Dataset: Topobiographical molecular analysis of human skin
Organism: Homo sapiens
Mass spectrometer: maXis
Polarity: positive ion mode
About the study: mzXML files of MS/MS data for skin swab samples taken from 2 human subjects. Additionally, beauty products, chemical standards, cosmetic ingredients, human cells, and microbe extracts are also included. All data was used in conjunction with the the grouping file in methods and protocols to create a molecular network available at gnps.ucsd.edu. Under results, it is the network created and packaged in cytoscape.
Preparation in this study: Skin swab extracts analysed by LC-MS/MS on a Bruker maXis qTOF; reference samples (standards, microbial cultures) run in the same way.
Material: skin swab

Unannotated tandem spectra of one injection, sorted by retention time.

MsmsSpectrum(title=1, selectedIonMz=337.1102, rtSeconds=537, peaks=[(335.1988,1000),(277.2609,826),(187.9889,870)])

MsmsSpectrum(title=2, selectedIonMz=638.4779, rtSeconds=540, peaks=[(638.4713,779),(636.4912,450),(636.2188,75),(635.9939,860),(635.4927,1000),(630.4600,155),(629.9584,137),(629.4572,109),(628.4746,106),(627.9822,211),(627.4686,233),(626.9700,323),(601.5071,65),(356.7939,78),(328.7625,75),(299.2375,71),(298.7380,78),(282.2386,68),(273.1822,78),(269.7217,112),(234.1756,75),(233.1793,134),(231.1949,65),(193.1235,71),(174.1602,78),(173.1535,158),(159.1042,78),(125.0993,68),(117.0909,96),(115.1121,180),(115.0752,87)])

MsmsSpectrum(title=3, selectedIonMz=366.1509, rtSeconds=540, peaks=[(364.0216,885),(361.1782,500),(349.3431,577),(349.1480,769),(269.8622,962),(243.1002,769),(240.1920,885),(197.1840,808),(167.1351,769),(147.1113,808),(141.1162,1000),(128.1508,885)])

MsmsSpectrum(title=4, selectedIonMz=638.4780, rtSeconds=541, peaks=[(636.6538,59),(636.4932,624),(635.9924,1000),(635.4914,879),(630.9729,46),(630.4756,66),(629.9679,110),(629.4494,118),(628.4806,50),(627.9854,168),(627.4761,237),(626.9750,371),(371.2427,47),(330.2385,68),(301.2160,50),(298.7383,66),(272.2051,62),(269.7204,113),(241.2038,50),(233.1780,57),(231.1961,91),(214.1575,69),(175.1323,43),(174.1549,53),(173.1534,250),(117.0920,172),(116.1119,46),(115.1126,119)])

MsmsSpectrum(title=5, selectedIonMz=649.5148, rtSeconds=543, peaks=[(649.5068,1000),(647.5554,115),(647.4688,93),(646.9572,101),(646.9200,79),(646.5353,70),(646.4576,87),(646.2125,59),(645.9434,141),(645.5101,56),(643.4458,62),(637.4368,87),(564.4583,90),(563.4604,82),(548.8480,62),(507.7918,59),(463.8462,62),(461.3575,59),(396.3685,65),(393.3503,68),(363.1386,62),(357.3577,59),(337.1038,59),(309.1056,59),(305.2414,65),(293.1950,68),(267.2196,56),(266.2460,62),(213.1773,59),(174.1601,132),(173.1513,59),(171.1402,56),(142.1029,87),(116.1106,62),(101.0976,85)])

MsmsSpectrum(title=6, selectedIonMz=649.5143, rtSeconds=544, peaks=[(649.5048,1000),(647.4535,132),(646.9520,133),(646.6373,62),(646.5602,48),(646.4545,278),(646.1622,40),(645.9525,225),(645.5815,46),(641.9971,38),(641.4900,40),(640.9967,91),(639.9598,42),(637.9477,42),(564.4791,38),(556.7386,40),(507.3575,38),(481.2322,38),(478.8060,44),(388.2803,42),(367.3182,40),(338.2242,40),(337.1033,68),(327.7722,42),(321.2045,38),(299.1966,38),(298.7393,40),(251.1575,42),(247.2376,44),(231.1947,79),(205.1926,57),(173.1545,110),(101.0936,44)])

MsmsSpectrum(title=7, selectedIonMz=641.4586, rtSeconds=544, peaks=[(641.4502,166),(639.4728,170),(638.9719,487),(638.4700,937),(637.9700,1000),(630.4534,73),(629.9554,63),(629.4539,40),(243.1765,45),(214.1551,39),(173.1536,53)])

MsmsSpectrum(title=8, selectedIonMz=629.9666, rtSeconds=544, peaks=[(629.9575,440),(627.9778,312),(627.4785,880),(626.9792,1000),(463.3620,115),(445.3189,109),(405.3200,101),(394.8107,101),(388.2802,117),(369.2649,120),(357.2828,115),(356.7845,175),(347.2804,104),(330.2391,194),(327.7602,183),(301.2184,126),(298.7375,265),(292.2254,112),(289.2389,238),(283.2671,98),(283.2579,123),(272.2027,158),(270.2212,178),(269.7190,473),(243.1788,169),(241.2017,109),(233.1737,254),(232.1990,186),(231.1977,265),(214.1563,148),(212.1753,120),(175.1338,164),(173.1533,552),(117.0897,353),(115.1120,339),(115.0743,117)])

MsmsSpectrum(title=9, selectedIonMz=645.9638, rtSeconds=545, peaks=[(643.4769,800),(642.4625,644),(639.5017,555),(638.4429,467),(637.4399,844),(627.5536,511),(563.4514,667),(563.3679,445),(508.4015,445),(479.3761,578),(419.2717,555),(411.3712,445),(407.2905,445),(361.0165,511),(355.0801,489),(313.2828,467),(307.1880,422),(281.2508,1000),(267.2312,778),(253.2167,533),(227.2066,445),(227.1377,422),(220.2099,445),(197.1200,422),(185.1566,422),(135.1212,578),(117.0893,667),(113.0751,445),(103.0258,622)])

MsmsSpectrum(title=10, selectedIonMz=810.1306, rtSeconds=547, peaks=[(808.2395,529),(807.5367,491),(807.3946,396),(807.2394,434),(806.7932,415),(804.6487,453),(801.1063,359),(685.7349,509),(654.4717,415),(561.4959,415),(485.3560,396),(479.3716,396),(457.3691,472),(440.3613,415),(429.2923,453),(369.2563,434),(349.3452,377),(335.9682,377),(331.2186,377),(323.2919,377),(283.2647,1000),(255.2287,396),(233.1818,396),(231.1956,547),(227.2055,377),(183.1816,529),(175.1320,377),(174.1567,377),(173.1550,491),(117.0902,415),(115.1100,698)])

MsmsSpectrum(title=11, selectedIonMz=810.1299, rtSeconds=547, peaks=[(808.6268,386),(807.6649,526),(807.5878,772),(807.5361,404),(806.6822,491),(801.5914,368),(801.0856,439),(769.4889,386),(756.2988,404),(711.6626,404),(561.4532,474),(531.8825,368),(485.3928,404),(479.3539,421),(447.2298,386),(435.9207,404),(313.2045,404),(290.2474,404),(283.2598,825),(280.1617,368),(270.2184,439),(246.2256,368),(243.9473,667),(241.1575,351),(231.1965,772),(228.1994,351),(227.2104,439),(215.1645,456),(175.1355,351),(174.1521,439),(173.1543,1000),(158.1227,386),(152.1501,474),(117.0915,649),(115.1121,386),(101.0996,474)])

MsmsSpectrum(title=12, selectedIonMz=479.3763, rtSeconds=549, peaks=[(479.3702,1000),(477.3854,51),(477.3106,47),(477.2159,37),(476.2343,47),(465.3963,37),(442.3999,51),(441.2963,33),(439.3176,56),(436.3821,70),(435.3665,44),(403.2581,49),(390.1828,49),(309.2772,47),(285.2416,47),(277.1949,44),(272.1700,47),(257.2128,49),(253.2130,44),(253.1055,49),(239.1527,44),(237.2190,44),(221.1935,53),(190.8786,47),(180.1135,51),(179.1056,177),(177.1297,49),(172.1458,44),(161.0969,93),(159.1245,51),(151.1135,44),(147.1212,49),(141.1093,47),(133.0879,133),(111.0446,86)])

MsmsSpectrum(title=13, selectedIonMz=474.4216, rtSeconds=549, peaks=[(472.3426,60),(471.3409,49),(458.3863,91),(441.3871,87),(440.3819,294),(439.3763,559),(431.3506,72),(348.3058,83),(337.1320,72),(315.1190,76),(313.2673,76),(291.1189,72),(286.2363,136),(285.2477,264),(277.1476,64),(258.2181,106),(257.2112,1000),(229.1787,64),(201.1473,68),(194.1613,72),(190.1048,106),(167.0711,102),(135.1236,113),(109.1023,158),(103.0844,83)])

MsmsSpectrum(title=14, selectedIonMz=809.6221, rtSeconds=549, peaks=[(809.6140,1000),(807.6580,64),(807.5151,101),(806.9802,52),(801.5562,52),(801.0964,130),(797.6770,52),(795.7465,61),(776.5709,52),(772.8522,64),(687.3815,76),(518.8686,76),(503.3594,52),(480.3672,76),(429.2785,52),(423.8356,59),(423.3445,71),(371.2383,52),(292.2122,64),(289.2449,135),(283.2598,88),(265.9641,52),(256.1638,52),(241.1918,64),(237.1394,54),(231.1960,54),(175.1583,57),(174.1497,71),(173.1551,152),(117.0901,96),(115.1102,128),(115.0754,49),(99.0828,49)])

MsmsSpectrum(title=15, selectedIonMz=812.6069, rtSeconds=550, peaks=[(810.6187,643),(810.1151,1000),(809.6158,655),(802.0966,56),(799.3231,53),(646.4405,68),(589.4838,85),(561.4636,63),(561.4271,92),(543.3917,78),(486.3488,53),(389.2252,68),(387.2663,53),(379.8026,58),(356.7719,58),(347.2862,78),(338.1110,53),(311.2172,73),(293.1680,66),(277.1817,63),(255.1605,61),(249.0762,58),(233.1765,73),(231.1950,80),(175.1315,95),(174.1534,78),(173.1540,121),(117.0932,58),(115.1134,131)])

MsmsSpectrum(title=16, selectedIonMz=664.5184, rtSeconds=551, peaks=[(664.5097,1000),(661.6807,142),(661.5448,151),(661.5010,203),(660.1802,113),(656.4985,160),(656.0011,184),(654.5171,113),(615.3018,109),(495.2599,127),(395.8144,132),(386.3080,123),(357.7823,109),(356.7790,118),(347.2635,104),(344.0477,104),(331.2329,123),(323.0201,109),(299.2479,118),(283.2628,231),(269.7218,113),(241.1976,109),(231.1955,160),(215.1440,109),(210.1200,118),(173.1507,227),(155.1146,109),(117.0926,392),(115.1108,151),(109.1042,118)])

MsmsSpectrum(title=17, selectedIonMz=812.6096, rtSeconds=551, peaks=[(810.6151,694),(810.4886,68),(810.2298,73),(810.1191,823),(809.9670,58),(809.6158,1000),(808.3071,56),(801.1054,104),(793.5598,56),(752.0292,58),(742.6267,56),(738.5094,66),(695.4523,61),(647.4257,58),(589.4854,76),(545.3771,58),(430.2854,58),(429.2828,78),(371.2448,104),(327.7792,61),(311.2203,91),(289.2341,86),(269.7218,56),(263.0634,53),(235.1777,63),(232.2023,56),(231.1987,106),(197.1115,58),(195.1513,58),(185.1348,63),(175.1362,114),(173.1523,271),(159.1343,56),(118.0951,56),(117.0934,129),(115.1136,56)])

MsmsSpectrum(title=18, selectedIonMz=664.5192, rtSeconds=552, peaks=[(664.5093,1000),(662.5358,41),(662.5056,39),(662.0060,84),(661.5012,39),(659.9196,26),(658.9648,26),(658.4805,37),(657.0070,104),(656.4909,39),(655.9990,103),(598.9354,26),(511.3729,26),(429.2632,36),(385.8235,26),(357.2777,28),(328.7589,27),(327.7971,33),(310.3125,26),(283.2630,70),(270.2216,27),(269.7265,35),(268.3098,28),(244.1615,28),(233.1757,40),(231.1933,36),(175.1328,42),(173.1550,93),(117.0906,75),(115.1114,27),(115.0752,38)])

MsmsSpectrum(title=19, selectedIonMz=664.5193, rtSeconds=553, peaks=[(664.5124,1000),(662.0094,15),(661.5047,35),(661.4509,18),(659.4901,22),(658.9681,47),(658.4697,29),(657.4952,36),(656.9961,37),(656.4997,111),(655.9940,106),(495.2674,17),(429.2760,16),(414.8419,17),(385.8008,20),(365.2962,17),(356.7815,29),(327.7596,22),(298.7388,19),(291.2130,18),(289.2367,18),(283.2614,62),(255.1572,17),(234.1785,21),(233.1770,40),(231.1945,26),(175.1362,17),(173.1537,96),(117.0898,41),(115.1122,40)])

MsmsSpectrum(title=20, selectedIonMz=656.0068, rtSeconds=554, peaks=[(654.4793,667),(653.5084,255),(638.5733,255),(622.4176,255),(618.4722,353),(589.4769,265),(587.4502,255),(414.8225,284),(412.3636,275),(411.3747,343),(409.3129,265),(401.2371,323),(359.2581,265),(356.7888,373),(337.2631,343),(330.7375,441),(330.2326,422),(327.7647,382),(298.7445,794),(291.2139,255),(290.2339,284),(289.2373,314),(283.2626,323),(272.1993,343),(270.2174,461),(269.7168,608),(251.2236,275),(233.1728,608),(232.1955,314),(231.1958,559),(219.1372,245),(175.1330,343),(173.1546,1000),(132.0741,245),(131.0820,255),(115.1102,883)])

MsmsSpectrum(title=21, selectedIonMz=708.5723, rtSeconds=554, peaks=[(706.6097,95),(705.4850,95),(704.4998,123),(686.4170,126),(670.4470,83),(567.4380,83),(441.3171,87),(366.1299,142),(365.1346,170),(361.2241,130),(356.7754,87),(344.9519,91),(327.0789,134),(323.2454,83),(314.1631,99),(283.2706,83),(275.2188,83),(275.1561,79),(243.1407,95),(236.1443,79),(233.1789,87),(228.2026,111),(227.2008,1000),(211.1762,95),(185.1349,107),(183.1735,79),(173.1593,91),(167.1429,91),(159.0968,83),(143.0881,83),(141.1092,83),(125.1330,91),(117.0931,174),(116.1163,95),(115.0732,91),(113.1342,79)])

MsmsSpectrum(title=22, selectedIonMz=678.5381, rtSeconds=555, peaks=[(676.6093,265),(676.5605,235),(675.9771,684),(675.4792,766),(675.0466,255),(674.9756,347),(670.5167,276),(665.4653,245),(656.5636,265),(553.2723,255),(396.2379,255),(366.1346,245),(365.1362,449),(341.7763,235),(337.1194,245),(337.0965,500),(325.2717,225),(312.2208,235),(309.2070,245),(294.2682,245),(283.2680,255),(280.2916,225),(256.2335,470),(255.2330,1000),(227.2008,337),(199.1645,225),(193.0877,225),(147.1162,225),(139.1464,225),(135.0818,245),(118.0956,255)])

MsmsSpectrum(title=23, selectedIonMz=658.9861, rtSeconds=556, peaks=[(658.9789,334),(656.9999,351),(656.6047,100),(656.5024,756),(655.9967,1000),(655.5275,154),(541.8651,93),(429.2778,103),(402.2421,145),(401.2334,125),(371.2415,96),(359.7621,122),(356.7837,122),(347.2701,109),(330.2362,125),(328.2722,135),(301.2171,222),(299.2409,145),(298.7415,190),(289.2338,154),(283.2622,193),(270.2231,238),(269.7200,167),(255.2256,122),(251.1836,141),(243.1738,161),(233.1692,151),(232.1948,132),(231.1965,543),(214.1567,132),(189.1519,90),(176.1376,93),(174.1579,96),(173.1538,666),(117.0903,148),(115.1120,447)])

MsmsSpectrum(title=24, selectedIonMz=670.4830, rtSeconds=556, peaks=[(668.4911,177),(667.9915,453),(667.4903,1000),(666.9883,670),(659.4750,48),(658.9796,55),(330.2376,33),(243.1771,36),(173.1536,55),(115.1115,35)])

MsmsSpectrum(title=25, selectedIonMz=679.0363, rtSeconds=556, peaks=[(679.0311,1000),(677.4501,273),(677.1969,76),(676.9789,121),(676.4857,187),(676.1573,83),(675.9749,305),(675.4812,187),(674.9745,107),(671.5074,87),(670.5227,173),(664.4598,93),(663.4662,187),(618.6696,83),(495.2769,76),(403.3693,80),(365.1404,363),(337.1032,135),(329.1916,76),(298.2741,135),(283.2592,149),(264.2675,80),(256.2389,132),(255.2305,471),(251.0596,76),(250.2130,80),(228.1994,93),(217.1412,80),(173.1533,138),(141.1091,80),(135.0795,87),(131.0956,80),(121.1003,90),(117.0902,125),(115.0761,73)])

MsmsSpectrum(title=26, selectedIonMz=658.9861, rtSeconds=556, peaks=[(658.9763,353),(657.4849,189),(656.9959,262),(656.4960,896),(655.9968,1000),(655.5270,116),(590.4834,83),(556.4379,91),(405.3252,96),(385.7985,86),(359.2554,86),(356.7843,91),(347.2801,121),(339.7466,91),(330.2364,116),(327.7568,176),(309.2786,116),(299.2402,116),(298.7430,358),(289.2349,214),(283.2607,272),(272.6971,151),(272.1952,171),(270.2196,88),(269.7180,270),(243.1724,118),(241.2019,91),(233.1760,169),(232.2056,93),(231.1970,212),(175.1311,141),(174.1579,91),(173.1528,708),(117.0911,325),(115.1117,521),(115.0774,101)])

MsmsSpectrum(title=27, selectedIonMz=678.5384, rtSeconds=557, peaks=[(676.9743,234),(676.5208,165),(676.4755,316),(675.9814,418),(675.7697,133),(675.6009,158),(675.4771,633),(674.9778,1000),(672.0176,133),(670.0159,221),(667.9470,146),(666.9352,139),(663.4457,285),(523.3474,139),(501.3785,158),(497.3622,139),(365.1353,386),(337.1048,259),(309.2903,152),(283.2629,247),(280.1849,158),(270.1137,158),(262.2484,133),(255.2328,601),(251.1604,152),(229.1675,139),(227.2090,184),(193.1678,184),(143.1071,139),(119.0828,146),(116.1141,158)])

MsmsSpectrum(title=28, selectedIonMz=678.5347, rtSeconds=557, peaks=[(678.5260,1000),(676.6406,40),(676.4880,113),(675.9715,138),(675.4779,287),(674.9743,252),(672.4761,65),(671.5432,40),(670.5269,59),(663.4551,40),(656.4900,65),(607.4214,41),(590.4797,48),(551.3250,46),(407.2772,44),(401.2278,40),(398.3973,38),(365.1335,203),(363.2482,52),(328.2543,44),(297.2771,62),(283.2603,63),(255.2381,44),(233.1753,51),(223.1519,41),(217.1813,38),(199.1693,59),(173.1509,149),(149.0952,38),(117.0908,52)])

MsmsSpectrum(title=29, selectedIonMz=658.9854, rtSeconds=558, peaks=[(658.9779,408),(656.9958,706),(656.4945,851),(655.9973,1000),(480.3748,133),(385.7978,139),(357.2810,129),(356.7847,204),(347.2786,184),(327.7632,220),(309.2696,120),(309.2255,133),(301.2177,214),(299.2440,142),(298.7381,288),(291.2153,194),(289.2343,197),(283.2649,184),(272.1985,204),(270.7215,133),(269.7218,129),(251.1862,117),(243.1799,162),(241.2050,197),(234.1799,142),(233.2090,152),(233.1761,265),(232.1948,139),(231.1950,307),(214.1561,227),(175.1322,207),(174.1573,136),(173.1551,728),(117.0904,372),(116.1190,117),(115.1125,337)])

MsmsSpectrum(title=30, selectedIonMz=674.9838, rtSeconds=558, peaks=[(674.9755,1000),(672.9739,118),(672.4971,143),(671.9943,148),(671.4835,172),(670.9603,261),(669.4428,113),(666.4565,108),(656.5143,113),(650.4844,118),(633.4185,113),(589.4727,158),(481.2359,108),(428.3120,123),(425.3095,108),(398.2902,108),(366.0005,113),(365.1465,113),(337.0985,172),(336.7518,103),(300.1943,103),(290.9352,103),(283.2626,99),(262.2545,172),(255.2323,202),(239.0932,103),(233.1726,103),(219.1576,108),(177.0860,187),(173.1537,108),(153.0883,108),(107.9650,118)])

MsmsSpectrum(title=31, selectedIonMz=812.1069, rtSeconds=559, peaks=[(812.0956,384),(810.5128,47),(810.4561,34),(810.1168,550),(809.9507,38),(809.7988,45),(809.6157,1000),(808.7042,45),(808.2856,56),(801.5921,36),(801.1272,41),(798.3553,42),(505.3502,45),(421.3092,34),(410.3389,36),(403.1352,49),(365.1345,56),(299.2479,34),(298.7414,38),(233.1716,64),(231.1943,105),(192.9550,44),(175.9566,41),(173.1524,94),(165.0980,34),(159.1385,55),(145.1214,36),(118.0938,36),(117.0922,74),(115.1109,165)])

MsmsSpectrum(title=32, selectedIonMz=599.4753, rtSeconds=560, peaks=[(597.5867,65),(597.4863,60),(597.4450,70),(581.4837,60),(521.4614,60),(413.3654,140),(412.3633,492),(411.3615,1000),(313.2719,60),(311.2654,54),(310.2821,80),(309.2753,280),(299.1962,54),(296.1952,150),(295.1908,435),(289.2320,86),(277.1785,132),(259.1695,54),(255.2432,60),(241.1914,73),(224.1420,67),(222.1404,62),(213.1109,91),(195.1054,88),(177.1294,65),(171.1183,57),(168.1067,54),(164.1541,62),(161.1073,62),(145.0975,75),(135.1159,73),(133.0927,67),(131.0728,70),(124.0896,54),(117.0930,57),(105.0700,70)])

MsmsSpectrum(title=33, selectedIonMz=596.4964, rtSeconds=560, peaks=[(593.9100,113),(593.5055,75),(577.5508,132),(553.4514,69),(531.4148,69),(493.4282,69),(449.2922,75),(412.3631,78),(411.3633,1000),(328.2328,66),(297.2015,100),(295.2408,69),(295.1887,348),(269.2432,63),(259.1649,75),(233.1862,69),(227.2003,66),(214.1129,85),(202.1790,66),(197.1421,66),(195.1022,138),(175.1111,63),(174.0026,69),(169.1174,72),(167.1062,169),(157.1013,72),(151.1512,66),(148.1137,66),(139.1122,69),(139.0783,69),(133.1008,63),(125.1349,75),(121.1046,75),(115.0752,72),(110.0678,103),(95.0867,66)])

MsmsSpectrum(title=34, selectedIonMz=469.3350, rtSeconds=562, peaks=[(469.3280,1000),(467.7934,56),(451.4100,53),(451.3636,53),(431.3870,58),(424.8709,61),(421.3586,56),(417.3762,61),(413.3971,53),(352.3575,56),(330.1768,50),(329.1707,97),(258.2453,53),(248.1353,78),(241.1526,44),(177.1135,106),(165.1618,53),(141.0902,67),(133.0835,56)])

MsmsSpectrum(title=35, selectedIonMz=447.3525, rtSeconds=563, peaks=[(398.3138,43),(307.1864,48),(205.1295,50),(168.0332,79),(167.1170,63),(167.0314,385),(150.0256,206),(149.0234,1000),(148.8088,48),(147.1136,66),(141.1640,95),(133.0926,45),(123.1191,50),(121.0281,86),(93.0316,39)])

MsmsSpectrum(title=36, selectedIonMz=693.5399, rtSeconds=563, peaks=[(693.5317,1000),(692.0007,72),(691.5112,123),(691.4593,87),(691.1956,91),(690.6242,116),(690.5555,163),(689.8320,83),(686.0306,80),(685.6193,76),(685.5192,130),(685.0246,94),(489.2941,76),(479.3273,72),(449.2539,76),(411.3017,72),(337.3210,76),(330.2310,80),(328.2578,98),(309.2738,127),(298.7457,91),(263.1631,98),(255.2309,130),(249.1478,72),(233.1690,87),(231.1930,76),(227.2009,109),(190.8974,72),(173.1558,246),(141.1137,72),(129.9915,91),(123.9389,76),(117.0922,83),(97.0626,83)])

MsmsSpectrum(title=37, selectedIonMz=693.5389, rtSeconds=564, peaks=[(693.5295,1000),(691.9852,34),(691.5858,49),(691.5156,58),(690.5361,45),(688.0094,51),(687.3802,34),(687.0050,31),(686.0241,46),(685.5199,54),(599.4656,31),(454.4142,31),(369.2560,35),(359.2436,37),(356.7787,38),(338.2712,35),(301.7153,31),(283.2615,32),(269.2517,44),(256.2366,31),(233.1708,48),(231.1903,49),(174.1550,45),(173.1549,80),(159.1377,32),(150.1019,35),(137.1367,35),(123.1170,34),(117.0928,92),(116.1162,31),(115.1113,121)])

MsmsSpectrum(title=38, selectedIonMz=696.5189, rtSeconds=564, peaks=[(696.5114,541),(694.5342,590),(694.1727,79),(694.0334,765),(693.6032,98),(693.5289,1000),(688.9847,42),(687.4972,61),(686.0897,49),(686.0260,60),(685.5328,81),(685.0173,114),(666.1804,44),(646.7729,53),(617.4288,56),(503.3530,39),(379.1474,40),(356.7855,40),(311.2318,39),(301.2216,46),(283.2649,42),(269.7209,72),(214.1549,40),(175.1299,72),(173.1520,158),(139.0783,42),(133.0858,39),(115.1111,79),(101.0959,44)])

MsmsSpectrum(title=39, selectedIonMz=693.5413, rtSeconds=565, peaks=[(691.5123,227),(691.3635,129),(688.9922,129),(688.0018,263),(687.5144,201),(686.2894,134),(686.0229,263),(685.5210,721),(685.0126,1000),(429.2797,144),(387.2639,185),(385.8041,139),(362.8998,129),(233.1804,144),(231.1967,418),(176.1386,165),(175.1324,237),(173.1544,644),(116.1137,144),(115.1115,170)])

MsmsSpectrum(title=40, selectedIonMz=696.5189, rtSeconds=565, peaks=[(696.5094,673),(694.5320,561),(694.0313,1000),(693.5302,808),(692.8463,36),(687.4865,40),(686.5057,45),(685.5219,89),(685.0196,129),(427.3089,55),(327.7635,35),(309.2805,33),(298.7391,56),(289.2377,40),(269.7232,48),(234.1787,54),(233.1725,55),(231.1942,66),(173.1530,58),(117.0910,81),(115.1121,40)])
